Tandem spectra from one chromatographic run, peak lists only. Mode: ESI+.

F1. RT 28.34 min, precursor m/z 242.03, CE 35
93.23 ... 2
105.24 ... 2
108.92 ... 3
135.83 ... 2
148.70 ... 3
162.86 ... 2
164.16 ... 3
172.13 ... 1
201.01 ... 100
205.31 ... 3
207.35 ... 2
214.80 ... 2
218.89 ... 20
223.39 ... 3
224.13 ... 5

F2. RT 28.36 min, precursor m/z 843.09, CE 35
569.62 ... 38
758.86 ... 100
824.63 ... 15

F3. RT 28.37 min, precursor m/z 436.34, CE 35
110.24 ... 3
166.85 ... 2
239.14 ... 4
279.32 ... 2
298.66 ... 9
320.13 ... 3
384.52 ... 8
391.97 ... 100
393.21 ... 4
395.24 ... 5
413.63 ... 4
421.10 ... 2
428.32 ... 5
429.27 ... 2

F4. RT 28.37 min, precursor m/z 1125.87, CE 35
1009.66 ... 100

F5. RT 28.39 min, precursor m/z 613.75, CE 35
415.03 ... 16
456.89 ... 100
567.24 ... 20
595.32 ... 17
604.29 ... 100

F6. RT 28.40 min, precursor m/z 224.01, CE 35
95.84 ... 2
165.07 ... 2
179.01 ... 5
182.89 ... 100
193.33 ... 11
195.95 ... 6
199.15 ... 13
200.82 ... 4
206.08 ... 6
207.01 ... 28
208.29 ... 5

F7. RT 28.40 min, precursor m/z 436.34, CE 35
320.93 ... 7
360.24 ... 6
390.63 ... 8
391.31 ... 31
392.08 ... 100
416.62 ... 24
419.26 ... 3

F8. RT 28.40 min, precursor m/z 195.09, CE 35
89.03 ... 10
132.99 ... 15
138.00 ... 100
150.35 ... 1
151.08 ... 6
152.23 ... 3
153.54 ... 16
154.25 ... 1
159.12 ... 2
167.13 ... 7
176.92 ... 15

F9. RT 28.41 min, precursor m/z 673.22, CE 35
175.63 ... 16
283.12 ... 8
427.86 ... 15
513.87 ... 20
523.20 ... 21
611.28 ... 32
615.02 ... 11
625.06 ... 17
626.68 ... 30
634.73 ... 100
655.08 ... 14

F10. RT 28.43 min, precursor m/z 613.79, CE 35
308.98 ... 58
478.81 ... 100
533.01 ... 47
574.64 ... 55
596.12 ... 72

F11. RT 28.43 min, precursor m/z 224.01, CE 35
95.72 ... 5
164.10 ... 15
165.20 ... 2
177.62 ... 3
182.91 ... 100
200.87 ... 9
204.04 ... 3
206.21 ... 21
207.06 ... 26
209.02 ... 5

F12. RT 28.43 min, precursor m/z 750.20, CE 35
737.50 ... 100
750.57 ... 18

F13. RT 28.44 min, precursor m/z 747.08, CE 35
662.93 ... 54
728.48 ... 76
730.82 ... 100

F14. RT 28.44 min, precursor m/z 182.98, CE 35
104.91 ... 2
138.90 ... 1
141.93 ... 100
159.77 ... 4
164.93 ... 2

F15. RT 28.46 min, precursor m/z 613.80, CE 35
577.50 ... 100

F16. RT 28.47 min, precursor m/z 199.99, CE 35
83.94 ... 8
86.98 ... 7
98.07 ... 4
99.83 ... 6
111.92 ... 2
114.04 ... 2
115.18 ... 2
135.09 ... 2
156.07 ... 6
158.35 ... 10
158.98 ... 100
164.02 ... 7
176.77 ... 2
182.22 ... 14

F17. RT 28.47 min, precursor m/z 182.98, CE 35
104.89 ... 2
141.90 ... 100
155.03 ... 1
159.84 ... 5

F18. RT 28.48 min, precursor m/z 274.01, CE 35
233.07 ... 50
256.15 ... 100

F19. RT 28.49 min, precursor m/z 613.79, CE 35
261.96 ... 83
308.87 ... 79
578.14 ... 100

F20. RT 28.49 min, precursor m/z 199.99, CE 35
80.82 ... 3
86.03 ... 7
158.07 ... 6
158.96 ... 100
182.97 ... 7

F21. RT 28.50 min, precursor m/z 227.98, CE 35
110.87 ... 9
186.89 ... 100
193.01 ... 20
210.19 ... 13
218.39 ... 44

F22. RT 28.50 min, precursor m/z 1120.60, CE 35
324.90 ... 50
855.95 ... 30
990.22 ... 100

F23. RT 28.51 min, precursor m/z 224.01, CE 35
153.01 ... 5
178.06 ... 6
180.10 ... 4
182.92 ... 100
196.11 ... 5
201.05 ... 8
206.99 ... 55
208.10 ... 3

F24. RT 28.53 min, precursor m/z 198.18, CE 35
69.05 ... 69
83.09 ... 85
84.58 ... 28
93.03 ... 40
96.97 ... 85
107.11 ... 41
110.08 ... 20
111.01 ... 43
121.03 ... 46
128.15 ... 24
134.99 ... 56
142.23 ... 24
156.86 ... 100
180.13 ... 57
181.03 ... 34

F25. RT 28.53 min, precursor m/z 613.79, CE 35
595.44 ... 28
600.10 ... 100

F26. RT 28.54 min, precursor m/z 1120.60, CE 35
358.50 ... 100
877.76 ... 84

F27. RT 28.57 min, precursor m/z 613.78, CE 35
190.98 ... 30
264.78 ... 31
369.26 ... 25
416.30 ... 36
538.80 ... 22
562.99 ... 23
577.57 ... 92
593.23 ... 100
595.02 ... 27

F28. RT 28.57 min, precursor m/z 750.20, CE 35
430.01 ... 100
654.03 ... 30
659.65 ... 37
732.27 ... 49

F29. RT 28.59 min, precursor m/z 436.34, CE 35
317.46 ... 13
390.90 ... 100

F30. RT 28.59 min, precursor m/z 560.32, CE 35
162.61 ... 36
386.36 ... 100

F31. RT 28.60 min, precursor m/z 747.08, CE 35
569.76 ... 100
703.75 ... 45

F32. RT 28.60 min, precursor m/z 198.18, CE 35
71.09 ... 33
82.71 ... 20
96.91 ... 100
98.98 ... 31
110.98 ... 15
124.09 ... 20
156.31 ... 10
157.05 ... 26
170.31 ... 43
180.17 ... 30

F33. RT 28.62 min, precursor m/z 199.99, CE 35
84.12 ... 8
100.01 ... 5
128.19 ... 4
158.96 ... 100
169.10 ... 5
176.78 ... 5

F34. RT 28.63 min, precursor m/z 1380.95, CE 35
1189.49 ... 100

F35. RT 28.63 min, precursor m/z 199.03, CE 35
83.01 ... 33
83.92 ... 42
85.95 ... 9
95.12 ... 12
96.72 ... 100
109.92 ... 15
111.29 ... 37
114.12 ... 22
125.58 ... 9
128.05 ... 22
135.32 ... 27
155.05 ... 10
158.03 ... 36
180.49 ... 23
187.16 ... 17

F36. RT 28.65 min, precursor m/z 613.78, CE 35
521.41 ... 100

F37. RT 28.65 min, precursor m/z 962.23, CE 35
862.78 ... 100

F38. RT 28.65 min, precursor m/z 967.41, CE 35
947.20 ... 100

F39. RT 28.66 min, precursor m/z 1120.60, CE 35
1012.90 ... 100

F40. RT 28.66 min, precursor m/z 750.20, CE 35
601.79 ... 100
732.92 ... 31

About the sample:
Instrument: LTQ-FT (Thermo Fisher Scientific)
This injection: blank injection
Title: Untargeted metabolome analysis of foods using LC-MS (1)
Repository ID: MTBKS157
